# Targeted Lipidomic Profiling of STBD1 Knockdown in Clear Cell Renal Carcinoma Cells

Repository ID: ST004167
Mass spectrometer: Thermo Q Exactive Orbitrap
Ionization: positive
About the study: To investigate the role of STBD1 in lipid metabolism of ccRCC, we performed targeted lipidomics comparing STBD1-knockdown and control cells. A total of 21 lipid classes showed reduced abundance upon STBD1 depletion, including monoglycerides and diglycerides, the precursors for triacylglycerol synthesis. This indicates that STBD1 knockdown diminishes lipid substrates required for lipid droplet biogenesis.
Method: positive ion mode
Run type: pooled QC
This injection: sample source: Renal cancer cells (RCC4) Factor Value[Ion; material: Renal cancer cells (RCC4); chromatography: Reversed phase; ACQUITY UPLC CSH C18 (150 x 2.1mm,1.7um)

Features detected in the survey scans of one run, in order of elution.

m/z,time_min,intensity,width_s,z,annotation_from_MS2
692.524,9.66,9.1e5,8,1,
750.586,9.71,2.8e6,6,1,
728.604,9.71,1.4e6,6,1,HexCer 36:1;O2; C42H81NO8 [M+H]+
710.593,9.71,9.9e5,6,1,
726.543,9.74,2.5e6,9,1,
818.606,9.74,1.1e6,12,1,
718.538,9.76,1.6e7,8,1,
748.585,9.76,2.5e6,25,1,C41H82NO8P [M+H]+
740.520,9.76,1.4e6,9,1,
577.518,9.76,9.9e5,9,1,C37H69O4+
812.616,9.79,1.0e7,14,1,C46H87NO8P+
733.622,9.79,1.8e6,9,1,C41H85N2O6P [M+H]+
1466.910,9.79,9.0e5,8,1,
790.531,9.82,1.1e6,6,1,
1488.892,9.82,1.0e6,8,1,
663.454,9.84,6.8e7,6,1,
764.574,9.84,5.2e7,6,1,
750.558,9.84,2.5e7,6,1,
768.553,9.84,1.7e7,8,1,
680.480,9.84,9.7e6,6,1,
685.435,9.84,4.3e6,7,1,
736.543,9.84,3.9e6,6,1,
708.515,9.84,3.8e6,6,1,
707.491,9.84,3.8e6,6,-,
722.528,9.84,3.5e6,6,1,
1342.929,9.84,2.2e6,6,1,
694.496,9.84,1.9e6,6,1,
1512.097,9.84,1.1e6,7,1,
721.507,9.84,9.5e5,6,-,
744.554,9.87,4.0e7,9,1,
794.570,9.87,4.2e6,6,1,C45H81NO8P+
603.534,9.87,2.1e6,9,1,C39H71O4+
1488.100,9.87,1.1e6,7,1,
766.536,9.89,3.4e6,11,1,
562.455,9.89,1.1e6,8,2,
1263.831,9.89,1.1e6,8,1,
400.397,9.89,1.0e6,11,2,
820.621,9.94,2.8e6,14,1,PC O-40:6; C48H86NO7P [M+H]+
540.535,9.97,7.7e6,8,1,
562.517,9.97,5.7e6,6,1,
718.575,10.00,6.1e6,12,1,C40H80NO7P [M+H]+
740.557,10.00,1.6e6,11,1,
785.772,10.00,1.2e6,8,1,
568.567,10.02,1.9e7,7,1,
834.599,10.02,1.8e6,17,1,
744.590,10.05,1.0e7,12,1,
776.559,10.05,9.1e6,8,1,C45H79NO7P+
766.573,10.05,2.0e6,12,1,
798.541,10.05,1.5e6,9,1,C45H78NNaO7P+
774.601,10.07,1.4e7,12,1,
732.745,10.07,5.5e6,11,1,
796.583,10.07,2.8e6,15,1,
838.632,10.10,1.6e6,17,1,
800.617,10.12,7.4e6,11,1,C45H86NO8P [M+H]+
770.604,10.12,2.3e6,25,1,
822.598,10.12,1.5e6,12,1,C45H86NNaO8P+
752.601,10.12,1.4e6,8,-,
720.590,10.15,1.8e7,14,1,C40H83NO7P+
742.572,10.17,3.6e6,14,1,
594.582,10.23,2.3e6,8,1,
746.606,10.25,3.9e7,19,1,
768.588,10.25,8.3e6,14,1,
794.603,10.30,1.9e6,23,1,PC O-38:5; C46H84NO7P [M+H]+
770.569,10.33,2.4e6,8,1,
772.621,10.36,9.9e6,20,1,C44H87NO7P+
796.621,10.36,3.8e6,14,1,
732.554,10.36,2.1e6,8,1,C40H79NO8P+
822.637,10.36,2.1e6,14,1,C48H88NO7P [M+H]+
702.543,10.38,1.7e7,9,1,
562.455,10.38,3.6e6,8,2,
724.525,10.38,2.1e6,9,1,C39H76NO7P [M+Na]+
1123.902,10.38,1.1e6,8,1,
752.559,10.41,1.3e7,8,1,
774.542,10.41,1.9e6,9,1,C43H78NNaO7P+
550.629,10.41,1.6e6,8,1,
684.203,10.43,2.1e8,6,1,
778.575,10.43,5.3e6,9,1,
728.559,10.43,4.3e6,11,1,
890.664,10.43,9.7e5,12,1,C52H93NO8P+
685.142,10.43,9.3e5,6,-,
717.734,10.48,7.4e6,8,1,
864.648,10.51,2.4e6,12,1,C50H90NO8P [M+H]+
784.583,10.54,5.0e6,8,1,
762.601,10.56,2.1e7,11,1,C42H85NO8P+
704.559,10.56,2.9e6,11,1,C39H79NO7P+
754.575,10.59,3.1e6,8,1,
730.573,10.59,9.0e5,11,1,
780.590,10.61,1.6e6,9,1,
788.617,10.64,1.4e8,11,1,C44H86NO8P [M+H]+
1576.227,10.64,1.9e6,8,1,
811.664,10.64,1.8e6,9,1,
814.632,10.67,2.6e7,11,1,C46H88NO8P [M+H]+
810.598,10.67,1.7e7,14,1,C44H86NNaO8P+
836.615,10.67,2.9e6,20,1,C46H88NNaO8P+
1598.209,10.67,1.5e6,8,1,
826.572,10.67,1.1e6,16,1,C44H86KNO8P+
770.570,10.67,9.9e5,8,1,
788.542,10.67,9.8e5,11,1,
522.598,10.69,1.3e8,8,1,
878.586,10.69,1.5e6,16,1,
1310.209,10.69,1.4e6,6,1,
588.533,10.77,3.3e6,6,1,
548.541,10.77,2.3e6,6,1,Cer 36:1;O2; C36H71NO3 [M+H-H2O]+
566.551,10.77,1.6e6,6,1,Cer 36:1;O2; C36H71NO3 [M+H]+
720.554,10.82,1.0e6,9,1,PC 31:0; C39H78NO8P [M+H]+
778.617,10.88,2.9e6,8,1,
1468.927,10.88,1.3e6,8,1,
804.633,10.88,1.0e6,8,1,
760.622,10.90,1.9e6,13,1,C43H87NO7P+
754.575,10.90,1.8e6,9,1,
798.637,10.90,1.6e6,14,1,PC O-38:3; C46H88NO7P [M+H]+
1490.909,10.90,1.3e6,8,1,
746.570,10.93,3.5e7,8,1,
768.552,10.93,4.1e6,9,1,
772.586,10.93,2.9e6,9,1,C43H83NO8P+
605.550,10.93,2.2e6,8,1,C39H73O4+
840.649,10.93,1.4e6,11,1,
1492.133,10.93,1.3e6,6,1,
830.649,10.98,2.2e6,8,1,
1265.848,10.98,1.0e6,6,1,
640.625,11.01,1.1e6,6,1,
610.541,11.09,7.3e6,8,1,
590.549,11.17,1.2e6,8,1,
568.567,11.17,9.1e5,8,1,Cer 36:0;O2; C36H73NO3 [M+H]+
1156.771,11.22,2.2e6,6,1,
1134.789,11.22,1.5e6,6,1,
802.633,11.22,9.2e5,15,1,PC 37:1; C45H88NO8P [M+H]+
607.651,11.25,1.9e7,7,1,
772.622,11.25,1.8e6,15,1,PC O-36:2; C44H86NO7P [M+H]+
780.633,11.27,1.1e6,6,1,
651.677,11.27,9.2e5,8,1,
806.607,11.33,1.2e6,10,1,
596.598,11.41,8.7e6,8,1,
748.622,11.41,4.8e6,21,1,PC O-34:0; C42H86NO7P [M+H]+
770.604,11.41,1.2e6,18,1,
818.648,11.41,1.1e6,7,1,
651.554,11.44,2.1e6,8,1,
758.222,11.47,1.7e8,8,1,
593.635,11.47,1.0e7,8,1,
785.233,11.47,3.6e6,8,1,
774.637,11.49,8.1e6,18,1,C44H88NO7P [M+H]+
994.717,11.49,7.2e6,6,1,
972.735,11.49,3.1e6,8,1,
796.619,11.49,2.5e6,11,1,
730.575,11.52,7.5e6,9,1,
752.557,11.52,1.3e6,11,1,C41H80NNaO7P+
968.701,11.54,1.5e6,6,1,C52H99NNaO13+
621.666,11.57,4.1e6,8,1,
622.614,11.57,1.9e6,8,1,
946.719,11.57,1.1e6,8,1,
591.496,11.60,1.2e7,10,1,
813.685,11.62,8.6e6,10,1,C47H93N2O6P [M+H]+
665.692,11.62,1.1e6,6,1,
835.667,11.65,2.3e6,11,1,
617.512,11.68,8.9e6,8,1,C37H70NaO5+
732.590,11.68,2.7e6,11,1,
612.557,11.68,9.9e5,6,1,
787.669,11.70,2.3e6,9,1,
667.527,11.70,1.7e6,6,1,
790.632,11.70,1.5e6,11,1,PC 36:0; C44H88NO8P [M+H]+
717.735,11.73,2.6e7,9,1,
359.371,11.73,2.5e6,9,2,
643.528,11.76,3.6e6,9,1,
816.648,11.76,2.7e6,17,1,PC 38:1; C46H90NO8P [M+H]+
842.664,11.76,1.5e6,19,1,C48H92NO8P [M+H]+
642.580,11.89,9.5e5,6,1,
635.682,11.91,1.3e6,8,1,
616.564,11.91,1.1e6,8,1,
832.664,11.94,2.2e7,8,1,
810.682,11.94,9.4e6,6,1,HexCer 42:2;O2; C48H91NO8 [M+H]+
792.672,11.94,4.2e6,6,1,
1642.340,11.94,1.3e6,6,1,
630.619,11.94,1.1e6,6,1,
848.638,11.94,9.4e5,8,1,
806.649,11.99,1.2e7,6,1,
784.667,11.99,4.5e6,6,1,HexCer 40:1;O2; C46H89NO8 [M+H]+
463.448,11.99,3.5e6,8,1,
766.656,11.99,2.0e6,6,1,
668.596,12.02,3.1e6,8,1,
628.603,12.02,1.2e6,8,1,
646.614,12.02,1.2e6,6,1,
774.601,12.02,9.9e5,13,1,
815.701,12.05,2.1e6,11,1,SM 42:1;O2; C47H95N2O6P [M+H]+
642.581,12.07,1.1e6,6,1,
660.678,12.18,3.0e6,7,1,
834.680,12.32,7.1e6,7,1,
812.698,12.32,2.6e6,7,1,
1136.804,12.32,1.7e6,7,1,
1158.786,12.32,1.5e6,7,1,
808.664,12.38,4.8e6,6,1,
786.682,12.38,2.2e6,6,1,
832.241,12.40,1.5e8,6,1,
859.251,12.40,8.4e6,8,1,
873.268,12.40,1.1e6,8,1,
833.324,12.40,9.0e5,6,1,
656.596,12.43,9.6e5,8,1,
820.664,12.54,1.9e6,8,1,
996.733,12.62,4.5e6,7,1,
974.751,12.62,3.6e6,7,1,
619.528,12.70,2.7e7,6,1,
624.629,12.70,3.1e6,6,1,
1216.067,12.70,3.0e6,6,1,
579.535,12.70,2.7e6,6,1,C37H71O4+
687.515,12.70,1.1e6,6,1,
635.501,12.70,9.6e5,8,1,
647.459,12.73,4.6e6,6,1,
645.544,12.78,3.9e6,10,1,
815.701,12.80,2.9e6,13,1,C47H96N2O6P+
670.611,12.97,1.5e7,8,1,
648.629,12.97,8.5e6,6,1,Cer 42:2;O2; C42H81NO3 [M+H]+
630.619,12.97,8.5e6,6,1,
1318.234,12.97,1.6e6,6,1,
860.695,12.97,1.4e6,6,1,
644.596,13.02,4.3e6,8,1,
604.603,13.02,3.9e6,8,1,Cer 40:1;O2; C40H79NO3 [M+H-H2O]+
622.614,13.02,3.8e6,6,1,Cer 40:1;O2; C40H79NO3 [M+H]+
834.680,13.05,2.9e7,6,1,
812.698,13.05,1.9e7,6,1,HexCer 42:1;O2; C48H93NO8 [M+H]+
794.687,13.05,8.8e6,6,1,
1646.371,13.05,2.5e6,6,1,
632.633,13.05,2.5e6,8,1,
650.645,13.05,1.4e6,5,1,
789.804,13.05,1.3e6,113,1,
850.655,13.05,1.1e6,8,1,
802.633,13.07,1.1e6,10,1,
670.611,13.16,4.3e6,8,1,
648.629,13.16,1.6e6,8,1,
630.619,13.16,1.6e6,8,1,
906.260,13.21,1.2e8,6,1,
933.270,13.21,7.3e6,8,1,
947.286,13.21,1.4e6,8,-,
948.286,13.21,1.4e6,9,1,
565.640,13.28,1.3e7,8,1,C38H81N2+
650.645,13.34,3.0e6,7,1,
672.627,13.34,3.0e6,7,1,
836.696,13.39,6.7e6,7,1,
814.714,13.39,3.4e6,7,1,
624.630,13.39,1.6e6,7,1,
646.612,13.39,1.3e6,7,1,
652.661,13.39,9.2e5,5,1,
658.612,13.56,1.3e6,7,1,
647.559,13.72,1.9e7,8,1,
1272.130,13.72,2.5e6,6,1,
607.567,13.72,2.0e6,6,1,
482.954,13.83,2.3e6,8,2,
980.279,13.94,9.5e7,6,1,
1008.289,13.94,5.0e6,8,1,
1007.289,13.94,4.9e6,8,-,
1021.305,13.94,1.3e6,8,1,
698.642,13.96,1.3e6,6,1,
862.711,14.02,1.1e6,8,1,
672.627,14.05,1.5e7,6,1,
632.634,14.05,1.1e7,6,1,Cer 42:1;O2; C42H83NO3 [M+H-H2O]+
650.645,14.05,1.1e7,6,1,Cer 42:1;O2; C42H83NO3 [M+H]+
1322.266,14.05,2.1e6,6,1,
830.664,14.05,1.7e6,8,1,
652.661,14.38,3.1e6,8,1,
674.643,14.38,2.8e6,8,1,
1054.298,14.60,1.1e8,6,1,
1081.308,14.60,4.9e6,8,1,
700.658,14.93,9.4e5,7,1,
533.527,14.95,1.2e6,7,1,
1128.317,15.09,9.0e7,6,1,
1155.326,15.09,3.5e6,6,1,
747.806,15.12,1.7e6,6,1,
550.592,15.39,2.2e6,6,1,
1202.336,15.44,8.3e7,6,1,
885.673,15.44,4.4e6,6,1,
880.718,15.44,4.3e6,6,1,
863.691,15.44,3.4e6,6,1,
1230.346,15.44,3.2e6,6,1,
1229.346,15.44,2.6e6,6,-,
601.520,15.55,9.3e5,13,1,C39H70O5 [M+H-H2O]+
775.838,15.71,1.9e6,6,1,
1276.356,15.74,5.2e7,6,1,
1304.366,15.74,2.3e6,6,1,
1303.366,15.74,1.6e6,6,-,
575.504,15.82,1.0e6,9,1,
601.519,15.84,1.4e6,10,1,C39H70O5 [M+H-H2O]+
794.723,15.92,4.6e6,8,1,
768.708,15.92,2.9e6,6,1,
799.679,15.92,2.3e6,8,1,
773.663,15.92,1.4e6,6,1,
820.739,15.95,2.6e6,8,1,TG 48:2; C51H94O6 [M+NH4]+
1350.375,15.97,4.1e7,5,1,
825.694,15.97,1.6e6,8,1,C51H94O6 [M+Na]+
1377.385,15.97,1.3e6,6,1,
846.755,16.00,2.0e6,11,1,TG 50:3; C53H96O6 [M+NH4]+
851.710,16.00,1.3e6,9,1,C53H96O6 [M+Na]+
872.770,16.05,2.7e6,8,1,
369.352,16.05,1.5e6,6,1,C27H45+
877.726,16.05,9.4e5,11,1,
719.574,16.05,9.4e5,6,-,
922.786,16.08,2.8e6,6,1,
603.535,16.08,1.9e6,8,1,C39H71O4+
577.519,16.08,1.7e6,8,1,C37H69O4+
896.770,16.08,1.1e6,6,1,
927.742,16.08,9.9e5,6,1,
948.802,16.11,1.4e6,8,1,
782.723,16.11,9.9e5,9,1,TG 45:0; C48H92O6 [M+NH4]+
808.739,16.13,1.6e6,8,1,
1424.392,16.16,3.6e7,6,1,
803.869,16.16,1.8e7,6,1,
1452.404,16.16,1.7e6,5,1,
1451.403,16.16,1.2e6,5,-,
829.883,16.18,3.1e6,11,1,
929.757,16.21,2.0e6,6,1,
955.773,16.21,1.0e6,6,1,
924.802,16.24,4.5e6,8,1,TG 56:6; C59H102O6 [M+NH4]+
898.786,16.24,3.2e6,8,1,
950.817,16.24,2.0e6,9,1,TG 58:7; C61H104O6 [M+NH4]+
903.741,16.24,1.3e6,11,1,
834.753,16.26,2.3e7,8,1,TG 49:2; C52H96O6 [M+NH4]+
570.547,16.26,2.1e7,4,1,
899.876,16.26,4.6e6,4,1,
1646.519,16.26,4.3e6,4,1,
856.811,16.26,1.9e6,6,-,
885.861,16.26,1.8e6,6,1,
850.728,16.26,1.8e6,6,1,
829.799,16.28,2.7e8,6,1,
822.755,16.28,2.7e7,6,1,TG 48:1; C51H96O6 [M+NH4]+
828.793,16.28,1.7e7,6,-,
796.739,16.28,1.3e7,6,1,TG 46:0; C49H94O6 [M+NH4]+
523.472,16.28,7.9e6,6,1,C33H63O4+
913.892,16.28,4.5e6,6,1,
871.846,16.28,3.8e6,6,1,
857.831,16.28,3.1e6,6,1,
549.488,16.28,1.6e6,7,1,C35H65O4+
569.541,16.28,1.5e6,6,-,
843.814,16.28,1.5e6,6,1,
833.748,16.28,1.4e6,6,-,
848.770,16.31,2.4e7,7,1,TG 50:2; C53H98O6 [M+NH4]+
827.710,16.31,3.2e6,6,1,
801.694,16.31,1.2e6,7,1,
1498.411,16.33,2.2e7,6,1,
874.786,16.33,1.4e7,8,1,
853.726,16.33,4.2e6,8,1,
879.741,16.33,3.5e6,8,1,
699.665,16.33,1.8e6,6,1,
900.802,16.36,5.6e6,9,1,
905.757,16.36,1.7e6,8,1,
836.770,16.44,5.8e6,8,1,TG 49:1; C52H98O6 [M+NH4]+
810.755,16.44,2.4e6,6,1,
841.726,16.44,1.8e6,8,1,
369.352,16.44,1.4e6,6,1,
1572.431,16.47,1.7e7,5,1,
862.786,16.47,6.4e6,6,1,
888.802,16.47,3.1e6,6,1,TG 53:3; C56H102O6 [M+NH4]+
867.741,16.47,2.0e6,6,1,
1580.426,16.47,1.9e6,5,1,
893.757,16.47,9.6e5,8,1,C56H102O6 [M+Na]+
952.833,16.49,6.2e6,8,1,TG 58:6; C61H106O6 [M+NH4]+
926.817,16.49,4.2e6,13,1,TG 56:5; C59H104O6 [M+NH4]+
978.849,16.49,2.7e6,7,1,TG 60:7; C63H108O6 [M+NH4]+
957.788,16.49,1.9e6,8,1,C61H106NaO6+
931.773,16.49,1.3e6,13,1,
983.804,16.49,9.5e5,7,1,
831.900,16.55,5.7e6,6,1,
946.879,16.58,1.6e6,8,1,
850.786,16.60,1.1e8,6,1,
876.802,16.60,1.1e8,6,1,TG 52:2; C55H102O6 [M+NH4]+
824.770,16.60,5.1e7,6,1,
902.817,16.60,3.9e7,6,1,TG 54:3; C57H104O6 [M+NH4]+
1647.449,16.60,1.8e7,5,1,
577.519,16.60,9.4e6,6,1,C37H69O4+
881.757,16.60,9.3e6,6,1,
855.741,16.60,8.8e6,6,1,
551.504,16.60,7.4e6,6,1,
907.772,16.60,3.9e6,8,1,
829.725,16.60,3.7e6,6,1,
603.535,16.60,3.4e6,6,1,C39H71O4+
934.879,16.60,2.0e6,6,1,
960.895,16.60,1.9e6,6,1,
1654.443,16.60,1.7e6,5,-,
920.863,16.60,1.5e6,6,1,
1715.515,16.60,1.3e6,6,-,
918.848,16.60,1.3e6,6,1,
1688.490,16.60,1.2e6,5,-,
523.472,16.60,1.1e6,6,1,C33H63O4+
605.551,16.60,1.0e6,8,1,
893.836,16.60,9.5e5,6,1,
1690.494,16.60,9.1e5,5,-,
369.352,16.63,3.0e6,5,1,C27H45+
744.665,16.63,1.7e6,5,-,CE 24:5; C51H82O2 [M+NH4]+
928.833,16.65,4.0e6,9,1,TG 56:4; C59H106O6 [M+NH4]+
910.822,16.65,1.2e6,8,1,C59H104O5 [M+NH4]+
884.806,16.65,9.0e5,6,1,C57H106NO5+
933.789,16.68,9.9e5,8,1,
1721.469,16.71,1.0e7,5,1,
1720.468,16.71,5.7e6,5,-,
864.802,16.73,1.1e7,7,1,TG 51:1; C54H102O6 [M+NH4]+
890.817,16.73,9.2e6,7,1,TG 53:2; C56H104O6 [M+NH4]+
838.786,16.73,4.1e6,8,1,TG 49:0; C52H100O6 [M+NH4]+
980.864,16.73,3.5e6,8,1,TG 60:6; C63H110O6 [M+NH4]+
869.757,16.73,2.8e6,7,1,
916.833,16.73,2.5e6,7,1,TG 55:3; C58H106O6 [M+NH4]+
895.773,16.73,2.3e6,7,1,C56H104O6 [M+Na]+
808.776,16.73,1.6e6,7,1,
509.493,16.73,1.2e6,7,-,
813.731,16.73,1.1e6,7,1,
